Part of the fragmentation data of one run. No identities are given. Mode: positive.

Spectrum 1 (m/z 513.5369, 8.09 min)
> 511.4912  100%
> 495.4743  2%
> 494.5861  3%

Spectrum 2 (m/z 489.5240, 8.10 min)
> 487.4769  3%
> 471.2569  3%
> 458.4649  2%
> 457.3559  10%
> 445.5400  5%
> 385.3227  7%
> 383.3864  6%
> 341.4193  5%
> 339.4025  8%
> 261.2758  5%
> 240.2774  6%
> 239.2181  100%
> 221.2104  8%
> 177.1320  15%
> 134.1019  2%
> 133.0810  43%
> 125.1196  2%
> 111.1491  3%

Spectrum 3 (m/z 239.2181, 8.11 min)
> 221.1859  13%
> 178.0584  7%
> 177.1152  100%
> 151.1092  36%
> 135.1422  5%
> 134.1258  21%
> 106.8894  2%

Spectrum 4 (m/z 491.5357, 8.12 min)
> 448.4109  2%
> 447.4770  6%
> 445.4924  2%
> 403.3455  3%
> 386.3835  3%
> 385.2848  15%
> 383.3416  2%
> 341.3516  17%
> 339.3944  3%
> 297.3421  6%
> 240.1869  10%
> 239.1749  100%
> 221.2318  7%
> 195.1190  3%
> 177.2208  16%
> 151.1356  3%
> 134.1361  3%
> 133.1160  41%

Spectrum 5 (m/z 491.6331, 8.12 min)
> 457.4114  5%
> 447.4139  8%
> 403.3974  4%
> 386.4015  3%
> 385.2619  13%
> 383.2872  4%
> 342.4124  3%
> 341.2720  17%
> 339.3242  5%
> 297.2825  5%
> 261.3018  3%
> 240.2545  11%
> 239.2057  100%
> 221.2219  8%
> 195.2208  4%
> 177.1606  18%
> 151.1755  5%
> 133.1147  44%

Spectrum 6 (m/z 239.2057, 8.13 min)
> 221.2791  3%
> 177.2150  23%
> 134.0739  8%
> 133.1424  100%

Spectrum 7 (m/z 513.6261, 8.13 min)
> 511.4982  100%
> 494.4881  3%

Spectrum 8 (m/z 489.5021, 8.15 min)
> 458.3524  3%
> 457.3080  9%
> 445.5403  4%
> 389.2318  2%
> 383.2701  7%
> 371.2982  2%
> 339.2827  8%
> 261.2494  4%
> 240.2863  10%
> 239.1553  100%
> 221.2628  8%
> 195.2404  3%
> 177.1215  13%
> 151.1830  4%
> 134.0186  3%
> 133.0809  36%
> 125.1378  2%
> 109.1267  2%

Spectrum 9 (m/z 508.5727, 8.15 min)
> 492.4947  29%
> 491.4590  100%
> 490.6175  26%
> 489.4823  57%

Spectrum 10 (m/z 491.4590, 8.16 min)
> 457.3942  2%
> 447.5108  6%
> 445.4063  2%
> 403.3867  4%
> 385.3584  11%
> 384.3271  1%
> 383.2569  5%
> 341.3440  13%
> 339.3019  5%
> 253.1826  2%
> 240.2194  11%
> 239.1961  100%
> 221.1400  7%
> 195.1582  4%
> 151.1236  4%
> 134.1165  2%
> 133.1330  43%
> 117.1339  1%

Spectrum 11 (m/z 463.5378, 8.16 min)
> 443.3771  3%
> 419.4456  11%
> 375.4078  6%
> 358.3528  5%
> 357.2702  21%
> 355.2902  2%
> 313.3160  27%
> 267.3115  5%
> 240.2049  9%
> 239.1509  100%
> 225.2585  3%
> 221.2016  8%
> 195.2355  5%
> 177.1845  18%
> 151.1354  4%
> 133.1090  59%
> 127.1259  2%
> 125.1593  2%

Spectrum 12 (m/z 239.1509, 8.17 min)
> 195.1344  6%
> 178.0690  2%
> 177.2000  26%
> 151.1346  12%
> 134.1245  2%
> 133.1747  100%

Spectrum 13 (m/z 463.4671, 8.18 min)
> 443.3977  2%
> 420.4158  3%
> 419.4512  11%
> 375.3728  6%
> 358.3692  4%
> 357.2809  25%
> 355.3033  2%
> 314.3396  5%
> 313.2810  26%
> 269.2741  5%
> 240.2529  8%
> 239.2068  100%
> 221.2427  8%
> 195.2216  4%
> 177.1786  21%
> 151.1859  4%
> 133.1467  65%
> 97.1201  4%

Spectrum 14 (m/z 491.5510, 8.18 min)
> 457.3539  9%
> 447.4919  6%
> 445.4029  3%
> 403.4520  3%
> 385.3944  11%
> 383.3249  4%
> 342.4251  3%
> 341.3904  12%
> 340.6527  3%
> 339.3858  5%
> 240.2767  12%
> 239.1603  100%
> 221.1848  7%
> 195.2232  4%
> 177.1814  17%
> 151.1559  3%
> 134.1301  4%
> 133.0887  41%

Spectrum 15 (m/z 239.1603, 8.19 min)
> 221.2745  5%
> 195.2499  7%
> 177.0884  28%
> 151.1995  6%
> 134.1004  4%
> 133.1254  100%

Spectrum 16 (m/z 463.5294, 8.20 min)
> 445.3714  1%
> 443.4246  2%
> 358.2970  5%
> 357.2666  23%
> 355.4202  1%
> 314.3546  4%
> 313.3174  24%
> 239.2039  100%
> 225.1975  2%
> 221.0934  9%
> 195.1796  4%
> 178.0965  1%
> 177.1074  15%
> 151.0736  4%
> 134.1518  3%
> 133.0686  52%
> 127.1035  1%
> 113.1041  1%

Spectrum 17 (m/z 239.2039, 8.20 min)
> 221.2187  7%
> 195.1573  11%
> 177.2058  38%
> 134.0060  4%
> 133.1167  100%

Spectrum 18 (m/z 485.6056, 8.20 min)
> 483.4892  90%
> 469.5049  9%
> 468.4398  6%
> 466.5379  100%
> 465.5673  12%
> 450.3281  4%
> 409.4723  5%
> 397.2901  5%
> 291.1708  5%
> 235.2678  20%
> 233.2132  6%
> 117.1563  4%

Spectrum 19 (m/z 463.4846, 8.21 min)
> 443.4104  2%
> 419.4008  9%
> 375.3784  7%
> 358.3315  4%
> 357.3196  22%
> 313.2972  24%
> 269.2921  9%
> 240.2922  10%
> 239.2233  100%
> 222.2597  1%
> 221.1212  8%
> 178.1962  1%
> 177.1330  21%
> 155.1909  3%
> 133.1243  62%
> 117.1198  2%
> 113.1420  1%

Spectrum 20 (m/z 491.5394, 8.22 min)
> 457.4263  8%
> 447.4786  5%
> 445.4946  2%
> 403.4603  3%
> 386.3482  2%
> 385.3308  11%
> 383.3793  4%
> 342.2620  2%
> 341.3634  14%
> 339.2362  6%
> 240.1647  11%
> 239.1562  100%
> 221.2103  8%
> 195.0829  3%
> 177.1756  16%
> 151.1608  4%
> 133.1334  42%
> 111.1202  3%

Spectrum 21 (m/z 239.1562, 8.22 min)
> 221.2122  7%
> 196.2190  1%
> 195.1163  10%
> 178.1609  4%
> 134.1762  9%
> 133.1583  100%
> 89.0909  26%

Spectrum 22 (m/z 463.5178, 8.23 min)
> 419.4955  11%
> 358.3865  6%
> 357.1888  25%
> 314.3619  5%
> 313.2990  25%
> 270.2865  2%
> 269.2059  7%
> 240.1558  8%
> 239.2220  100%
> 225.2755  2%
> 221.2570  11%
> 195.2460  5%
> 177.1393  20%
> 169.1775  2%
> 151.1825  4%
> 133.0830  64%
> 117.1455  2%
> 111.1425  3%

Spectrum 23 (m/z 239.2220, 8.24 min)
> 221.1625  4%
> 195.2352  5%
> 177.1530  23%
> 151.1838  5%
> 133.1233  100%

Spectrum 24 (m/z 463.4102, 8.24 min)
> 420.4919  3%
> 419.4842  10%
> 375.3989  6%
> 358.2943  3%
> 357.2968  22%
> 314.3722  5%
> 313.3228  25%
> 269.2340  7%
> 240.2477  9%
> 239.2283  100%
> 225.0995  2%
> 221.2635  8%
> 195.1566  4%
> 151.1015  4%
> 133.1245  59%
> 127.1596  2%
> 113.1471  2%
> 97.0953  3%

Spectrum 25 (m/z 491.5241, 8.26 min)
> 457.4736  3%
> 447.4334  5%
> 445.4374  3%
> 403.3932  3%
> 386.4289  2%
> 385.3809  11%
> 383.3622  5%
> 342.4233  2%
> 341.3316  12%
> 340.3448  2%
> 339.2887  5%
> 240.2370  10%
> 239.1683  100%
> 221.1014  8%
> 195.2510  4%
> 177.0433  14%
> 134.1080  2%
> 133.0618  42%

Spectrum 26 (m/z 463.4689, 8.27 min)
> 420.5070  3%
> 419.4357  11%
> 375.3520  6%
> 358.4312  5%
> 357.2909  24%
> 313.3036  28%
> 269.3347  8%
> 240.1767  9%
> 239.2203  100%
> 225.1798  2%
> 195.1790  4%
> 177.2210  19%
> 169.1910  1%
> 155.1378  2%
> 151.1516  5%
> 134.1456  4%
> 133.1196  64%
> 127.0380  2%

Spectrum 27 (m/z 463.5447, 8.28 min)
> 461.4418  1%
> 419.4622  10%
> 376.3888  1%
> 375.4324  7%
> 357.3000  26%
> 314.3858  5%
> 313.3007  31%
> 239.2037  100%
> 221.1819  8%
> 195.2160  4%
> 155.1494  1%
> 153.1345  1%
> 139.1537  2%
> 133.1713  66%
> 117.0667  2%

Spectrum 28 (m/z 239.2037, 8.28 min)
> 195.2156  13%
> 133.1108  100%
> 89.1215  26%

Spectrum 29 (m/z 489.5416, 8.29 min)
> 458.4519  2%
> 457.4857  4%
> 447.4868  1%
> 445.4369  2%
> 403.3665  2%
> 401.4114  1%
> 383.3420  7%
> 340.3276  2%
> 339.2702  7%
> 261.1993  1%
> 253.2200  1%
> 240.2242  10%
> 239.1813  100%
> 221.1137  5%
> 195.1981  3%
> 151.1603  5%
> 139.1803  1%
> 133.1325  41%

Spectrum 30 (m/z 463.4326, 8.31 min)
> 375.4466  6%
> 358.3553  5%
> 357.2659  23%
> 314.3077  4%
> 313.2883  26%
> 270.3060  1%
> 269.3287  6%
> 239.2337  100%
> 221.0676  9%
> 195.2430  5%
> 177.1596  20%
> 151.1514  5%
> 133.1527  56%

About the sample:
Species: Natrarchaeobius haloalkaliphilus
MS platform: LTQ XL
Run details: material: archaeal biomass lipid extract; setting: hypersaline lake isolate
Data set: Lipidome of archaea From Hypersaline Lakes2
Tags: amylolytic natronoarchaea, sulfur-respiring haloarchaea, hypersaline lakes, lipids, archaea
